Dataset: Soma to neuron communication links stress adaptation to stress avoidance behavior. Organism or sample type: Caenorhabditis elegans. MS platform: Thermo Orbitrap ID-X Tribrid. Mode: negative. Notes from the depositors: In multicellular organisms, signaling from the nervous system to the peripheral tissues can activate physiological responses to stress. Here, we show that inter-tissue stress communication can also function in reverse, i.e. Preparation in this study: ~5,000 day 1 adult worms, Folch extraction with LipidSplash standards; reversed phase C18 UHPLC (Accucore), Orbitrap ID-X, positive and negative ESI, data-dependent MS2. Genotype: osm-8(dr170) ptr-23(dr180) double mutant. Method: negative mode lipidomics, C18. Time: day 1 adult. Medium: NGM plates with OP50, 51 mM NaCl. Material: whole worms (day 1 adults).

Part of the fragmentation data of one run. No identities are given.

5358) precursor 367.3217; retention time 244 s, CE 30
367.325;1000,234.180;136,121.030;135,79.913;114

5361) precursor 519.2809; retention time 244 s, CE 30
59.014;1000,113.061;510,141.032;423,64.919;409,89.024;408,179.944;395,338.405;393

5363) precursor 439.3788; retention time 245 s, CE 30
59.014;1000,381.338;753,225.009;640,398.894;395,125.123;366

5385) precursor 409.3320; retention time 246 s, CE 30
236.936;1000,337.084;996,319.992;874,152.071;860,178.894;816

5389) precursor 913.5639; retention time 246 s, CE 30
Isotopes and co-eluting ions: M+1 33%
267.233;1000,840.537;665,281.249;467,351.222;193

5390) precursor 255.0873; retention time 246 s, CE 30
255.233;1000,255.200;41,254.221;8,255.304;8,255.163;6

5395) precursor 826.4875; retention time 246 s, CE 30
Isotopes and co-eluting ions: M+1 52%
826.481;1000,281.250;815,464.316;335,140.012;296,796.084;267,411.154;198

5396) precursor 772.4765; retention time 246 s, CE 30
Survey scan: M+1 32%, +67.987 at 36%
209.119;1000,281.250;610,269.248;280,698.447;235,772.467;199,572.877;196,269.850;192,266.301;183,244.830;180,240.010;173,223.136;173,158.199;172

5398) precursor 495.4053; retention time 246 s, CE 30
435.150;1000,495.406;937,59.014;360,436.153;206,61.988;163,158.975;136

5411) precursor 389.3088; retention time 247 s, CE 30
59.014;1000,369.284;60,67.027;41,91.062;38

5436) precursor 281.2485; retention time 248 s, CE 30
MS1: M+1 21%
281.249;1000,281.183;11,281.141;7,281.331;7

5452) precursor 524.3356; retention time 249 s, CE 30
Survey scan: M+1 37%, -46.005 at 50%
524.335;1000,295.240;694,58.082;647,83.072;600

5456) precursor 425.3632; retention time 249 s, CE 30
258.046;1000,59.014;928,247.195;789,182.099;585

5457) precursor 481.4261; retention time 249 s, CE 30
284.268;1000,283.264;317,196.037;119,481.428;117,197.042;37,285.271;36

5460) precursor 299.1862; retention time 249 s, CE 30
217.004;1000,59.014;953,87.009;641,67.011;308

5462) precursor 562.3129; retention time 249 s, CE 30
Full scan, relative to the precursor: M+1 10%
283.264;1000,480.310;480

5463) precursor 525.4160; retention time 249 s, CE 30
353.038;1000,59.014;995,463.431;635,479.090;540,123.001;490,121.145;460

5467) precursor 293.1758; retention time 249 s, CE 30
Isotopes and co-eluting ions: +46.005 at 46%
293.178;1000,193.161;989,124.527;425,188.545;373,207.725;365,126.184;354

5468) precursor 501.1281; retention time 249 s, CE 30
59.014;1000,425.078;661,441.108;371,357.016;176

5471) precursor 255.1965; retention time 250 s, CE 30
255.233;1000,255.201;39,255.162;8,255.304;7,255.287;5

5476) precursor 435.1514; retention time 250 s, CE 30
435.150;1000,59.014;306,255.234;306,57.035;203,73.030;157,379.360;147,383.870;143,303.357;141,187.818;132

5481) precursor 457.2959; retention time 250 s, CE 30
221.155;1000,59.014;540,277.657;135,80.422;133,59.431;125,69.484;112,113.786;109,116.353;108

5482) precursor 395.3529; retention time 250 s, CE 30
52.410;1000,93.987;989,58.164;943,57.034;931,64.164;915,346.451;899

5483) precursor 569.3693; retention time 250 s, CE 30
353.036;1000,284.974;209,421.101;176,153.056;165,97.066;147,61.988;142,369.076;114

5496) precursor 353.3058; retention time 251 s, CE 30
353.310;1000,82.925;161,232.998;155,194.112;150

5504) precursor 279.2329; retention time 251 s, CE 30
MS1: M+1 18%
279.233;1000,279.152;8,279.314;7,279.297;6

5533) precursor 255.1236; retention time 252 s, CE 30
255.233;1000,255.200;42,255.162;8,255.304;7,255.287;6

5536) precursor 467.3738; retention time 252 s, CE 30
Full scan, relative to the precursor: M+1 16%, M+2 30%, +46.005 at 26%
467.377;1000,73.030;203,295.064;198,294.070;183,121.056;179,192.024;167,448.325;163,201.810;159,56.945;155

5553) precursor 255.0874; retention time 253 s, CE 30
255.233;1000,255.201;40,255.161;9,255.304;8,255.287;6

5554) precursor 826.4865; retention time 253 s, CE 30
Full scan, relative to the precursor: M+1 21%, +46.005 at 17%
281.249;1000,826.495;958,283.266;481,140.012;300,99.114;271

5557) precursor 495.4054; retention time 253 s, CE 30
495.413;1000,59.014;604,61.988;492,437.373;353,486.350;320,435.155;311,76.080;291,205.801;275,57.954;258,305.195;254

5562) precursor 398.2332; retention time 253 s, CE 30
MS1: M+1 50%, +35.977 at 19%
398.234;1000,101.421;87,117.114;87,66.365;76

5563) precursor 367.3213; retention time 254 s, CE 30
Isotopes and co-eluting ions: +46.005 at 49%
367.326;1000,94.308;148,108.708;138,174.964;129,50.172;128

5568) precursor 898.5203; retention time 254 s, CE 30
267.234;1000,301.219;931,224.072;691,168.043;615,671.598;536,353.014;482

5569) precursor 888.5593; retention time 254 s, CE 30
279.234;1000,281.250;843,241.218;369,152.996;305,300.361;268,473.835;256,555.317;240,533.772;236,124.839;229

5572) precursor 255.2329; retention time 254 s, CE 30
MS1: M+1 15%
255.233;1000,255.201;38,255.162;8,255.303;6,255.287;6

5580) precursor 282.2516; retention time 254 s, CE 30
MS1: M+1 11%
282.251;1000,62.657;52,92.719;49,117.659;48,153.092;46,126.628;42

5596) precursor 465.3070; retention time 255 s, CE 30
293.070;1000,59.014;176,293.109;67,61.989;60,405.289;54,294.068;43,142.047;41,188.837;41,73.081;39

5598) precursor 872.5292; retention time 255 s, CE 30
798.522;1000,279.233;990,267.233;448,281.249;393,311.224;367,872.537;283,134.019;263,283.267;243,127.125;224,665.484;220

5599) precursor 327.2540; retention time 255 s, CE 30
327.256;1000,59.014;470,200.741;194,65.539;165,97.574;149,217.946;146

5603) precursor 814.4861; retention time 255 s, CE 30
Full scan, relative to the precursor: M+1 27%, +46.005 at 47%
269.250;1000,281.249;575,673.585;363,371.032;357

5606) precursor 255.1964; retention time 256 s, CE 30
255.233;1000,255.201;39,255.162;7,255.304;7

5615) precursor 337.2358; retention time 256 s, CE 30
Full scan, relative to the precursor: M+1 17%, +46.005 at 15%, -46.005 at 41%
255.233;1000,337.237;165,59.014;153,110.856;88,231.174;78

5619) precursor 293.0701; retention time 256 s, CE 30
293.070;1000,59.014;142,193.161;126,144.138;84

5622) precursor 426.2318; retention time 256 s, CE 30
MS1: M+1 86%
426.234;1000,312.717;304,61.989;302,260.910;282

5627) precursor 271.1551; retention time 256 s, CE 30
87.009;1000,271.155;962,59.014;871,227.131;791

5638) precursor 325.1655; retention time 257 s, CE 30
128.204;1000,85.265;973,88.668;850,130.792;844,239.810;809

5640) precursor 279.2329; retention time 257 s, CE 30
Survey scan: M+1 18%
279.233;1000,279.153;7

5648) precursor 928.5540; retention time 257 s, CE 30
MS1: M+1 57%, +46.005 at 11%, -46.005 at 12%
281.249;1000,279.233;233,854.536;145,152.996;136,312.295;130,530.766;121,168.042;118,253.227;115,271.032;114

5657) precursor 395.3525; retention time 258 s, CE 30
395.356;1000,240.034;103,77.673;99,353.278;99,55.126;93

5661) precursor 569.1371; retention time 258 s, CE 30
569.139;1000,353.038;783,498.336;308,126.005;308,61.988;306,151.980;275,434.459;267,351.053;264,380.904;249

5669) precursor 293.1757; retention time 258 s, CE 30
193.161;1000,293.180;734

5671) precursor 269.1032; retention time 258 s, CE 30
72.994;1000

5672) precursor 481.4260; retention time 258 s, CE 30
423.387;1000,135.589;487

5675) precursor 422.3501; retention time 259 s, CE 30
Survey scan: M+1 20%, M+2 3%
59.014;1000

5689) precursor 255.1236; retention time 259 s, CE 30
255.233;1000,255.201;36,255.162;8,255.304;7

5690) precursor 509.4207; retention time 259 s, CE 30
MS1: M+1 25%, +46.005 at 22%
509.422;1000,491.407;100,61.988;87,89.866;76,82.905;65,288.151;64,122.855;62,188.835;59,194.069;56

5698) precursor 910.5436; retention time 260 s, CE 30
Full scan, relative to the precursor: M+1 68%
281.249;1000,910.536;741,99.123;555,152.996;510,663.903;478,144.156;451,110.938;443,355.189;393,114.132;387

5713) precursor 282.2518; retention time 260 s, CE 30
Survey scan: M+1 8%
282.252;1000,57.035;77,50.028;48,223.891;45

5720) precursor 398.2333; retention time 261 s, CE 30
398.230;1000,224.004;224,180.986;213,142.187;209

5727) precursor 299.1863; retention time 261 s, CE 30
299.190;1000,87.009;781,59.014;664,217.001;492,113.061;365,281.212;324,152.912;278

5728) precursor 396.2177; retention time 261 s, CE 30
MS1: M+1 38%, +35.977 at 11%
396.218;1000,117.135;44,259.815;41,253.740;41

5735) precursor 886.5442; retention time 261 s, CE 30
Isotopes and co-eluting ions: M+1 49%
281.249;1000,812.510;614,251.312;213,187.197;209

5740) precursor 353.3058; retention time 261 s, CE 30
353.311;1000,56.073;182,78.000;178,95.923;178,52.929;158

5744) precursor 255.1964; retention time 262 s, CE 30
255.233;1000,255.201;40,255.162;7,255.303;6,255.287;6

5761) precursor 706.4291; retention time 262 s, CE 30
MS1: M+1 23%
193.087;1000,283.265;823,706.428;752,149.097;706,674.396;329

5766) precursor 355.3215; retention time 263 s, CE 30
59.014;1000,225.151;916,56.936;490,99.046;446,81.049;445,281.100;421

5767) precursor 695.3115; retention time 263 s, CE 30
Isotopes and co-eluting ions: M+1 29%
473.283;1000,474.289;185,173.046;134,369.757;60,112.986;58

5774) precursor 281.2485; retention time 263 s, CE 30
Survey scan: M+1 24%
281.249;1000,281.183;9,281.330;7,281.141;6,281.312;6

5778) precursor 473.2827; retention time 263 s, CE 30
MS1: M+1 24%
473.283;1000,59.014;69,87.009;30,89.934;22,453.241;22,143.070;21,186.847;21,59.937;19

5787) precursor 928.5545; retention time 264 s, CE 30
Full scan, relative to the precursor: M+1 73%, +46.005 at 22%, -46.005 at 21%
281.249;1000,152.996;142,214.923;119,167.070;113,357.872;109

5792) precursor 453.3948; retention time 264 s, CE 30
453.399;1000,61.988;157,59.014;127,70.927;78

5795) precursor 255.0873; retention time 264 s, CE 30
255.233;1000,255.202;31,255.162;7,255.304;7,255.287;5

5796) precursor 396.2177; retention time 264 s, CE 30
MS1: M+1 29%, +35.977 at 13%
59.014;1000,70.391;654,351.725;536,293.537;535,189.522;482,80.831;443,196.923;443

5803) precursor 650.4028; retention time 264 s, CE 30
109.066;1000,650.402;655,165.009;452,162.804;440,142.841;438

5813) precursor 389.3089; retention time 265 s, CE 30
59.014;1000,87.009;96,57.607;48,78.331;43,84.626;39,54.593;39,95.507;37

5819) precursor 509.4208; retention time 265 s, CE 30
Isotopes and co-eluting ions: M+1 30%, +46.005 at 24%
509.421;1000,61.988;164,59.014;102,216.928;84,99.046;83

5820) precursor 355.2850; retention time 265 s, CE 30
225.151;1000,355.281;595,59.014;500,181.160;407

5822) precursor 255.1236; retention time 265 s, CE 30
255.233;1000,255.202;33,255.303;7,255.161;7,255.287;5

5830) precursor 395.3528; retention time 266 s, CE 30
395.358;1000,307.682;187,379.044;168,354.265;157,148.049;142

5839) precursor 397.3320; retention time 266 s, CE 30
59.014;1000,88.033;808

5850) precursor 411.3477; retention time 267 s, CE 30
411.351;1000,59.014;184,320.906;127,62.073;118,57.073;105

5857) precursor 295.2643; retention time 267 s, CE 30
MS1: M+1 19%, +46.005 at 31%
295.265;1000,79.800;100

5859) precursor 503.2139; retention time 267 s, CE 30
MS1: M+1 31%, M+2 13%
56.135;1000,87.009;616,60.217;591,117.821;588,248.241;584,117.800;555,421.387;548,112.259;534

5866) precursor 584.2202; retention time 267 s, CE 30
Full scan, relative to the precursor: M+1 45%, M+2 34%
61.988;1000,293.069;169,369.837;152,131.389;135,482.607;131

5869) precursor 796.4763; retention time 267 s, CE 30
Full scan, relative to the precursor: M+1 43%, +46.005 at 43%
269.250;1000,113.943;251,235.136;183

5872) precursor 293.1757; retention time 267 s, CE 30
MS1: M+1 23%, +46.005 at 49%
193.160;1000,293.174;683,70.020;523,66.096;517

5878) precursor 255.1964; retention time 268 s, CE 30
255.233;1000,255.201;36,255.162;8,255.304;7,255.287;5

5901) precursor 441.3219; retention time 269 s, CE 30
59.014;1000,61.989;374,290.785;336,101.988;288,312.982;264,311.210;262,275.983;261,221.786;237

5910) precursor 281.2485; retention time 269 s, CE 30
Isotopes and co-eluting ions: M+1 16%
281.249;1000,281.183;9,281.330;6,281.312;6

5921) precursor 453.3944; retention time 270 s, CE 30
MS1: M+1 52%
453.398;1000,435.390;84,406.429;76,159.796;73,141.815;72
